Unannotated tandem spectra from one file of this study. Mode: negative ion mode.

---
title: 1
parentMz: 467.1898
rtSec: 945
mz: [66.0267, 71.0499, 85.0294, 99.9780, 153.0173, 199.0981, 220.0720, 252.0617, 467.1903]
relInt: [11, 7, 7, 24, 10, 24, 57, 100, 73]

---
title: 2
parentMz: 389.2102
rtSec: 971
mz: [112.9861, 125.0976, 169.0874, 170.0907, 185.0822, 199.0979, 237.0747, 237.1498, 367.2126, 389.2102]
relInt: [7, 41, 100, 10, 12, 9, 7, 11, 15, 8]

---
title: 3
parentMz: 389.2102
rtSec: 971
mz: [66.0256, 125.0974, 148.5594]
relInt: [72, 75, 100]

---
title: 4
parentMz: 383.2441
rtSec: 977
mz: [112.9861, 125.0976, 169.0874, 174.9564, 183.1030, 185.0823, 199.0979, 215.0102, 367.2127, 383.2442]
relInt: [54, 36, 100, 37, 46, 38, 49, 24, 51, 78]

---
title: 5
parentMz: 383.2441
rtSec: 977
mz: [97.0660, 123.0820, 169.0875, 185.0823, 199.0979, 213.0773]
relInt: [39, 42, 100, 42, 50, 38]

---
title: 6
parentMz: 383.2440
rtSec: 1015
mz: [112.9861, 169.0874, 174.9564, 183.1030, 185.0823, 199.0980, 201.0773, 215.0102, 242.1764, 383.2441]
relInt: [67, 59, 48, 30, 29, 44, 23, 29, 65, 100]

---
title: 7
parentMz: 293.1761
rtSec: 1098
mz: [112.9861, 115.0768, 174.9564, 199.0979, 215.1654, 216.1688, 283.1528, 293.1761]
relInt: [8, 8, 5, 4, 100, 13, 7, 40]

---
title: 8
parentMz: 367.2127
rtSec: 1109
mz: [66.0287, 71.0499, 92.1915, 148.5666, 199.0978]
relInt: [12, 17, 14, 18, 100]

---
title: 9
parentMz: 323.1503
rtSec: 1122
mz: [112.9861, 115.9212, 169.0875, 174.9565, 183.1031, 185.0823, 187.1344, 199.0980, 215.0103, 323.1503]
relInt: [100, 23, 37, 69, 26, 22, 28, 42, 35, 19]

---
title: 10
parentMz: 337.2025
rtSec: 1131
mz: [112.9861, 115.9212, 169.0875, 174.9565, 183.1031, 185.0823, 199.0980, 215.0103, 233.1550, 337.2025]
relInt: [100, 21, 28, 65, 20, 20, 30, 35, 19, 27]

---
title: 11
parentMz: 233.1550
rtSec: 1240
mz: [110.9762, 112.9861, 115.9212, 116.9290, 158.9790, 169.0875, 174.9565, 199.0980, 215.0103, 233.1549]
relInt: [22, 100, 22, 12, 16, 11, 69, 12, 30, 52]

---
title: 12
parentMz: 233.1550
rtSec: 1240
mz: [148.5652, 233.1549]
relInt: [2, 100]

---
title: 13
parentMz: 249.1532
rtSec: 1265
mz: [110.9762, 112.9861, 115.9211, 158.9789, 174.9564, 199.0979, 215.0102, 233.1550, 243.1968, 249.1532]
relInt: [4, 18, 4, 3, 12, 2, 5, 3, 3, 100]

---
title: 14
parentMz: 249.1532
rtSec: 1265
mz: [79.9571, 112.9860, 249.1531]
relInt: [28, 3, 100]

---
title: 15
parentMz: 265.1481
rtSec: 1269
mz: [110.9762, 112.9861, 115.9212, 158.9790, 174.9565, 215.0103, 233.1550, 249.1532, 250.1566, 265.1481]
relInt: [12, 63, 13, 9, 39, 18, 10, 100, 11, 12]

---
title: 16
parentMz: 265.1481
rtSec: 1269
mz: [66.0305, 96.9602, 148.5639, 148.5684, 265.1479]
relInt: [4, 35, 3, 5, 100]

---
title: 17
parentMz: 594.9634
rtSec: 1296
mz: [110.9762, 112.9861, 115.9212, 174.9565, 215.0103, 265.1480, 297.1532, 298.1565, 377.2730, 594.9635]
relInt: [8, 43, 9, 24, 11, 52, 100, 17, 16, 17]

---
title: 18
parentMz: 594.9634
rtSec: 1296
mz: [66.0319, 118.9930, 168.9903, 530.9670]
relInt: [34, 22, 20, 100]

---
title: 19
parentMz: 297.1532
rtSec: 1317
mz: [110.9762, 112.9861, 115.9212, 158.9790, 174.9565, 215.0103, 233.1550, 265.1481, 279.1638, 297.1532]
relInt: [8, 38, 8, 6, 23, 11, 6, 8, 7, 100]

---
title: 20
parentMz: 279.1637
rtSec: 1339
mz: [102.9571, 110.9762, 112.9861, 115.9211, 158.9790, 174.9565, 215.0102, 233.1549, 265.1481, 279.1637]
relInt: [11, 21, 100, 20, 14, 60, 28, 15, 10, 55]

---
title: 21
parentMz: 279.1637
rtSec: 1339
mz: [66.0320, 96.9602, 279.1636]
relInt: [2, 37, 100]

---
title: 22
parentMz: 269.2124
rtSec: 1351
mz: [102.9571, 110.9762, 112.9861, 115.9212, 116.9290, 158.9790, 174.9565, 215.0103, 233.1550, 269.2124]
relInt: [12, 22, 100, 21, 9, 14, 56, 27, 14, 50]

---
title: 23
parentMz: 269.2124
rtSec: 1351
mz: [66.0313, 92.1919, 148.5721, 269.2124]
relInt: [2, 1, 1, 100]

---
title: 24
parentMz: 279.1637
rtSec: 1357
mz: [96.9602, 279.1636]
relInt: [45, 100]

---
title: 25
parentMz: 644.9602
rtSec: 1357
mz: [112.9861, 174.9564, 269.2124, 279.1636, 280.1670, 311.1689, 312.1722, 321.1742, 377.2730, 644.9603]
relInt: [14, 8, 6, 46, 6, 100, 19, 25, 13, 9]

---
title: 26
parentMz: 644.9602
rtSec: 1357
mz: [61.9879, 66.0323, 118.9930, 168.9898, 311.1695, 580.9643, 594.2988]
relInt: [100, 38, 17, 19, 18, 46, 30]

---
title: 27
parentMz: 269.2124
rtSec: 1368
mz: [102.9571, 110.9762, 112.9861, 115.9211, 121.0299, 158.9789, 174.9564, 215.0102, 233.1550, 269.2124]
relInt: [11, 22, 100, 21, 9, 14, 50, 27, 15, 29]

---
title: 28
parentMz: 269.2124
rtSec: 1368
mz: [62.9636, 66.0320, 269.2124]
relInt: [3, 4, 100]

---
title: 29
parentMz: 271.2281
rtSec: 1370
mz: [102.9571, 110.9762, 112.9861, 115.9211, 158.9790, 174.9564, 215.0103, 233.1550, 269.2124, 271.2281]
relInt: [10, 23, 100, 20, 14, 55, 27, 16, 21, 47]

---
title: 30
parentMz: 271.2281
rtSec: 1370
mz: [92.1893, 271.2281]
relInt: [3, 100]

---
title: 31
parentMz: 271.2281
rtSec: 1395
mz: [102.9571, 110.9762, 112.9861, 115.9211, 121.0299, 158.9790, 174.9565, 215.0103, 233.1550, 271.2281]
relInt: [11, 23, 100, 18, 8, 14, 52, 26, 14, 29]

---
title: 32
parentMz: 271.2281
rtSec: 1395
mz: [148.5675, 225.2229, 271.2280]
relInt: [3, 3, 100]

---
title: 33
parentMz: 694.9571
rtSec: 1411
mz: [112.9861, 174.9564, 215.0103, 311.1690, 325.1845, 326.1879, 377.2731, 378.2766, 391.2888, 694.9572]
relInt: [55, 28, 14, 20, 100, 19, 76, 14, 26, 26]

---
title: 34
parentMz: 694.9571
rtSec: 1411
mz: [66.0302, 118.9929, 168.9900, 594.2453, 630.9608]
relInt: [74, 77, 65, 87, 100]

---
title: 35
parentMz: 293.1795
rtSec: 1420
mz: [102.9571, 110.9762, 112.9861, 115.9211, 121.0299, 158.9789, 174.9564, 215.0102, 233.1549, 293.1794]
relInt: [3, 7, 27, 6, 3, 4, 15, 7, 4, 100]

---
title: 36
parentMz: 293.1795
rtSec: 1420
mz: [96.9602, 293.1795]
relInt: [43, 100]

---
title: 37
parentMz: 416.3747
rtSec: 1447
mz: [112.9861, 174.9564, 215.0102, 325.1845, 339.2000, 377.2731, 378.2766, 391.2888, 406.3459, 416.3748]
relInt: [37, 17, 9, 22, 9, 53, 10, 21, 9, 100]

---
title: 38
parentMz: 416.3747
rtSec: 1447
mz: [66.0305, 92.1910, 148.5660, 416.3749]
relInt: [65, 69, 62, 100]

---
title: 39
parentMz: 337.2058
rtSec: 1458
mz: [110.9762, 112.9861, 115.9211, 174.9564, 215.0102, 233.1550, 297.2437, 311.1689, 325.1845, 337.2058]
relInt: [24, 100, 16, 49, 23, 14, 39, 20, 43, 59]

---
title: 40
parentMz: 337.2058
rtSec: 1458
mz: [66.0317, 96.9602, 122.9761, 337.2057]
relInt: [3, 34, 1, 100]

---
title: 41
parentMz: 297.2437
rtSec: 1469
mz: [66.0325, 183.0124, 297.2437]
relInt: [3, 3, 100]

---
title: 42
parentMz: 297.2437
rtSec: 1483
mz: [102.9571, 110.9762, 112.9861, 115.9211, 121.0299, 158.9789, 174.9564, 215.0102, 233.1549, 297.2437]
relInt: [12, 25, 100, 16, 9, 13, 49, 25, 14, 23]

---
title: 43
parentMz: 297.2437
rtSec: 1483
mz: [66.0326, 183.0125, 297.2438]
relInt: [9, 8, 100]

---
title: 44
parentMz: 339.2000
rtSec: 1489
mz: [110.9762, 112.9861, 115.9211, 174.9564, 215.0102, 233.1550, 299.2593, 311.1689, 325.1845, 339.2000]
relInt: [24, 98, 15, 47, 24, 13, 54, 17, 23, 100]

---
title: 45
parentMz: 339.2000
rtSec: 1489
mz: [66.0329, 183.0123, 184.0206, 216.0098, 339.2000]
relInt: [1, 12, 3, 1, 100]

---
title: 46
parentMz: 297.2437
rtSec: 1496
mz: [102.9571, 110.9762, 112.9861, 115.9211, 121.0299, 158.9790, 174.9565, 215.0103, 233.1550, 297.2437]
relInt: [12, 23, 100, 14, 8, 11, 43, 23, 12, 17]

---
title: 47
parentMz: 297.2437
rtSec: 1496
mz: [97.0659, 183.0122, 297.2437]
relInt: [5, 6, 100]

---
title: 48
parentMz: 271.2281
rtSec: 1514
mz: [102.9571, 110.9762, 112.9861, 115.9211, 158.9790, 174.9564, 215.0102, 233.1550, 248.9607, 271.2281]
relInt: [12, 24, 100, 12, 12, 44, 23, 11, 8, 52]

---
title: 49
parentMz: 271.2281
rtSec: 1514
mz: [59.0133, 148.5745, 271.2281]
relInt: [100, 5, 83]

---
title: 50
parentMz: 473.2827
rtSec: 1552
mz: [112.9861, 174.9564, 299.2593, 300.2627, 341.2698, 377.2731, 378.2764, 379.2691, 391.2888, 473.2827]
relInt: [40, 14, 81, 16, 19, 100, 20, 15, 57, 48]

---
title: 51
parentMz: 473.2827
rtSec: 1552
mz: [66.0329, 205.1600, 457.2514, 473.2828]
relInt: [1, 6, 2, 100]
